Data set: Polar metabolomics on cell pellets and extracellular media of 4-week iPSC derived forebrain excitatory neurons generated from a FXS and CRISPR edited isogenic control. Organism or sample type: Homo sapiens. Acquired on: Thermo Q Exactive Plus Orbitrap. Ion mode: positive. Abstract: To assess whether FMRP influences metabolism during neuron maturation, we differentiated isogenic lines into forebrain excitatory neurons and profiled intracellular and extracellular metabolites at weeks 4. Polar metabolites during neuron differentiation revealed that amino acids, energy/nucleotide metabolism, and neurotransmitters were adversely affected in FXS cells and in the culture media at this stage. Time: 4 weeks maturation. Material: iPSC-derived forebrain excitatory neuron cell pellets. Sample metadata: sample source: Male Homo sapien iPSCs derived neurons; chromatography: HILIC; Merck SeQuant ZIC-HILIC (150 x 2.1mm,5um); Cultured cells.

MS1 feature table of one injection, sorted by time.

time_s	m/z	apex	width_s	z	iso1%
456	199.108	3.4e5	19	-	-
456	164.067	3.2e5	9	-	-
456	230.045	2.2e5	9	-	-
458	125.000	8.8e5	13	-	-
458	126.055	5.2e5	6	-	-
458	384.158	4.9e5	11	-	-
458	98.983	2.3e5	9	-	-
459	121.063	8.9e5	13	-	-
459	98.060	8.9e5	16	-	-
459	143.082	5.8e5	16	-	-
459	130.086	3.8e5	37	-	-
459	98.985	3.1e5	11	-	-
459	75.057	3.1e5	9	-	-
461	258.140	8.6e5	27	-	-
461	353.185	8.3e5	16	-	-
461	258.152	5.1e5	17	-	-
461	81.045	3.3e5	67	-	-
462	261.118	7.6e5	24	-	-
465	87.056	5.1e5	24	-	-
466	72.056	7.8e5	10	-	-
466	269.095	5.3e5	17	-	-
468	258.244	6.5e5	31	-	-
468	92.037	3.5e5	10	-	-
469	154.059	8.8e5	21	-	-
469	538.198	8.8e5	14	-	-
469	285.110	4.7e5	18	-	-
471	526.197	1.1e6	9	-	-
471	131.342	4.7e5	9	-	-
472	363.087	4.4e5	9	-	-
473	553.169	5.9e5	9	-	-
475	283.110	1.0e6	16	-	-
475	361.087	9.5e5	21	-	-
475	124.087	4.3e5	24	-	-
479	217.130	9.0e5	13	-	-
479	134.084	5.5e5	6	-	-
479	221.019	4.0e5	16	-	-
481	147.065	5.6e5	11	-	-
481	348.070	5.3e5	14	-	-
481	202.180	4.4e5	16	-	-
481	152.032	3.9e5	16	-	-
481	147.056	2.8e5	10	-	-
482	367.066	7.4e5	16	-	-
482	96.081	6.7e5	20	-	-
482	130.069	4.7e5	20	-	-
482	115.088	3.7e5	9	-	-
482	73.790	2.5e5	6	-	-
483	157.074	1.1e6	23	-	-
483	178.059	6.0e5	17	-	-
483	191.040	4.3e5	18	-	-
483	130.098	3.8e5	17	-	-
483	542.068	3.7e5	13	-	-
483	321.016	1.7e5	11	-	-
485	151.048	7.2e5	16	-	-
485	154.087	7.2e5	20	-	-
485	136.064	4.7e5	16	-	-
485	195.123	3.1e5	25	-	-
485	151.053	2.8e5	16	-	-
485	216.232	2.5e5	14	-	-
485	206.103	1.9e5	20	-	-
486	229.118	5.5e5	11	-	-
486	85.029	4.5e5	17	-	-
486	115.088	4.5e5	10	-	-
486	92.037	3.8e5	181	-	-
486	278.066	3.7e5	13	-	-
486	107.061	3.7e5	21	-	-
486	272.172	2.1e5	16	-	-
486	428.036	1.6e5	10	-	-
488	131.047	1.1e6	18	-	-
488	332.562	1.1e6	20	2	33
488	125.071	9.6e5	16	-	-
488	234.077	8.0e5	14	-	-
488	173.092	6.6e5	18	-	-
488	112.040	4.0e5	17	-	-
488	368.185	2.9e5	17	-	-
488	73.790	2.7e5	6	-	-
488	113.071	2.3e5	25	-	-
488	139.087	2.2e5	10	-	-
488	82.053	1.8e5	24	-	-
489	111.056	9.6e5	44	-	-
489	112.087	4.9e5	25	-	-
489	686.098	4.6e5	13	-	-
489	381.079	4.3e5	11	-	-
489	85.042	3.9e5	17	-	-
489	85.052	2.7e5	11	-	-
489	109.076	2.3e5	13	-	-
489	172.074	1.6e5	9	-	-
490	90.092	9.9e5	65	-	-
490	93.045	7.4e5	31	-	-
490	250.051	3.6e5	14	-	-
490	189.123	2.7e5	13	-	-
490	360.150	2.4e5	16	-	-
490	358.164	2.1e5	10	-	-
492	147.064	6.4e5	7	-	-
492	130.040	6.1e5	7	-	-
492	130.058	3.9e5	20	-	-
492	346.047	3.7e5	23	-	-
492	194.085	3.5e5	27	-	-
492	244.165	3.2e5	16	-	-
492	139.050	2.5e5	23	-	-
492	147.090	2.5e5	7	-	-
492	84.040	1.3e5	7	-	-
493	214.091	5.7e5	40	-	-
493	548.171	4.6e5	11	-	-
493	441.176	3.8e5	23	-	-
493	174.128	2.8e5	33	-	-
493	168.077	2.5e5	17	-	-
493	88.022	2.4e5	27	-	-
493	116.035	1.9e5	9	-	-
493	109.101	1.2e5	16	-	-
495	261.144	4.3e5	16	-	-
495	223.119	3.8e5	33	-	-
495	201.160	3.7e5	9	-	-
495	125.082	1.4e5	9	-	-
496	473.120	4.9e5	17	-	-
496	315.143	4.6e5	11	-	-
496	172.133	2.3e5	17	-	-
496	146.118	1.6e5	13	-	-
496	144.102	1.6e5	11	-	-
498	190.071	1.1e6	13	-	-
498	178.123	9.0e5	20	-	-
498	158.154	5.8e5	14	-	-
498	184.153	4.3e5	10	-	-
498	116.144	3.0e5	16	-	-
498	172.061	2.8e5	14	-	-
498	116.127	1.7e5	6	-	-
499	253.023	2.2e5	23	-	-
499	228.232	1.9e5	16	-	-
499	81.018	1.7e5	11	-	-
500	142.123	6.3e5	8	-	-
500	246.181	2.8e5	17	-	-
500	102.092	2.7e5	14	-	-
500	233.059	2.5e5	18	-	-
500	361.183	2.1e5	9	-	-
500	118.123	1.9e5	16	-	-
500	122.081	1.7e5	13	-	-
500	128.082	1.0e5	13	-	-
502	102.128	7.6e5	16	-	-
502	127.087	4.2e5	21	-	-
502	416.373	3.8e5	8	-	-
502	82.066	2.6e5	30	-	-
502	284.033	2.4e5	14	-	-
502	114.069	1.9e5	10	-	-
502	198.088	1.8e5	16	-	-
502	185.092	1.6e5	7	-	-
503	80.050	7.7e5	23	-	-
503	491.157	6.8e5	14	-	-
503	179.049	5.3e5	20	-	-
503	279.159	2.6e5	33	-	-
503	372.319	2.3e5	21	-	-
503	145.097	1.7e5	18	-	-
505	88.048	9.4e5	16	-	-
505	325.179	4.0e5	11	-	-
505	105.068	3.7e5	13	-	-
505	331.077	2.7e5	24	-	-
505	152.049	2.6e5	10	-	-
505	96.045	2.3e5	28	-	-
505	110.060	2.0e5	28	-	-
506	79.042	4.6e5	10	-	-
506	264.047	4.3e5	31	-	-
506	151.097	1.7e5	14	-	-
506	223.154	1.7e5	18	-	-
507	132.066	5.9e5	21	-	-
507	136.022	2.2e5	28	-	-
509	329.149	8.4e5	14	-	-
509	139.123	8.1e5	383	-	-
509	87.092	6.7e5	74	-	-
509	148.054	6.6e5	11	-	-
509	118.056	6.1e5	11	-	-
509	184.181	4.4e5	20	-	-
509	172.116	2.3e5	30	-	-
510	184.050	1.1e6	11	-	-
510	405.182	7.1e5	37	-	-
510	148.066	4.1e5	14	-	-
510	117.066	2.5e5	11	-	-
512	100.051	7.5e5	23	-	-
512	421.111	6.2e5	18	-	-
512	72.056	4.1e5	14	-	-
512	149.058	3.8e5	21	-	-
512	207.059	3.6e5	21	-	-
512	340.028	2.0e5	13	-	-
513	238.045	6.3e5	16	-	-
513	153.077	4.5e5	21	-	-
513	339.170	3.3e5	13	-	-
515	131.034	4.2e5	16	-	-
515	91.784	3.1e5	20	-	-
515	592.161	3.0e5	13	-	-
515	158.165	2.6e5	68	-	-
516	381.103	4.2e5	28	-	-
516	572.187	4.1e5	17	-	-
517	400.147	3.3e5	26	-	-
517	71.073	1.9e5	20	-	-
519	158.045	6.6e5	16	-	-
519	176.103	6.5e5	20	-	-
519	378.124	5.0e5	14	-	-
519	263.050	3.8e5	34	-	-
519	185.293	3.1e5	18	-	-
519	116.035	2.4e5	24	-	-
519	74.024	2.3e5	17	-	-
519	265.080	1.9e5	21	-	-
520	182.865	3.3e5	21	-	-
